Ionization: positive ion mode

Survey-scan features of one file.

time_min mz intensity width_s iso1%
17.69 381.331 4.8e1 6 -
17.69 674.517 4.3e1 8 -
17.69 709.613 3.5e1 4 -
17.70 515.422 1.1e2 3 -
17.70 610.621 1.0e2 7 -
17.70 605.570 9.9e1 6 -
17.70 429.324 9.2e1 4 -
17.70 371.282 7.6e1 3 -
17.70 638.654 7.2e1 4 -
17.70 637.551 6.9e1 4 -
17.70 474.389 6.7e1 5 -
17.70 691.535 6.5e1 5 -
17.70 661.633 5.8e1 4 -
17.70 472.379 5.4e1 5 -
17.70 704.718 4.7e1 5 -
17.71 565.548 1.1e2 11 -
17.71 554.556 1.1e2 10 -
17.71 551.531 1.1e2 6 -
17.71 461.375 1.1e2 6 -
17.71 662.656 1.1e2 9 53
17.71 624.641 1.0e2 8 33
17.71 464.410 9.2e1 3 -
17.71 408.360 8.6e1 7 -
17.71 437.383 8.1e1 12 -
17.71 567.459 6.7e1 4 -
17.71 666.682 6.4e1 3 -
17.71 721.589 6.1e1 2 -
17.72 423.355 9.0e1 11 -
17.72 450.399 8.0e1 7 -
17.72 433.355 7.1e1 10 -
17.72 448.376 6.8e1 4 -
17.72 619.452 6.0e1 4 -
17.72 652.682 5.4e1 5 -
17.72 536.166 3.9e1 9 -
17.72 480.444 1.2e2 16 -
17.72 558.489 1.2e2 9 -
17.72 547.495 1.1e2 11 -
17.72 629.542 1.1e2 4 -
17.72 599.516 1.1e2 14 -
17.72 492.448 1.0e2 15 -
17.72 619.596 1.0e2 7 -
17.72 429.318 9.9e1 5 -
17.72 627.543 9.9e1 8 -
17.72 612.523 9.8e1 4 -
17.72 467.425 9.7e1 20 -
17.72 712.628 9.1e1 8 -
17.72 395.337 8.3e1 7 -
17.72 707.517 8.1e1 5 -
17.72 652.667 8.1e1 7 -
17.72 512.514 8.0e1 12 -
17.72 746.581 7.8e1 9 -
17.72 669.581 7.6e1 5 -
17.72 368.301 6.4e1 15 -
17.72 1222.374 5.4e1 5 -
17.72 498.510 5.3e1 4 -
17.72 761.592 5.2e1 5 -
17.72 354.293 4.7e1 5 -
17.72 760.217 4.6e1 3 -
17.72 413.381 3.4e1 4 -
17.73 447.363 1.1e2 35 -
17.73 539.528 1.1e2 10 -
17.73 644.605 1.1e2 9 -
17.73 459.351 1.1e2 5 -
17.73 449.380 1.1e2 17 -
17.73 504.444 1.0e2 15 -
17.73 703.566 1.0e2 6 -
17.73 559.484 1.0e2 5 -
17.73 407.337 1.0e2 38 -
17.73 544.473 1.0e2 7 -
17.73 478.428 9.2e1 5 -
17.73 501.413 9.2e1 10 -
17.73 431.333 8.6e1 16 -
17.73 422.364 7.7e1 3 -
17.73 391.293 7.6e1 4 -
17.73 483.459 7.4e1 6 -
17.73 644.497 5.9e1 4 -
17.73 291.254 5.2e1 8 -
17.73 761.599 4.6e1 6 -
17.73 369.305 3.7e1 8 -
17.73 664.474 3.7e1 6 -
17.74 461.384 1.2e2 14 -
17.74 591.554 1.2e2 14 -
17.74 477.415 1.1e2 6 -
17.74 466.419 1.1e2 4 -
17.74 518.460 1.1e2 6 -
17.74 481.444 1.0e2 18 -
17.74 712.618 9.6e1 5 -
17.74 676.656 9.4e1 5 -
17.74 525.513 8.8e1 15 -
17.74 617.583 8.1e1 6 -
17.74 655.559 7.9e1 8 -
17.74 665.571 6.1e1 6 -
17.74 336.299 5.9e1 5 -
17.74 651.653 5.8e1 4 -
17.74 788.613 5.0e1 7 -
17.74 381.324 5.0e1 6 -
17.74 587.368 4.5e1 4 -
17.74 338.342 4.5e1 9 -
17.74 773.619 4.3e1 3 -
17.74 677.687 4.0e1 5 -
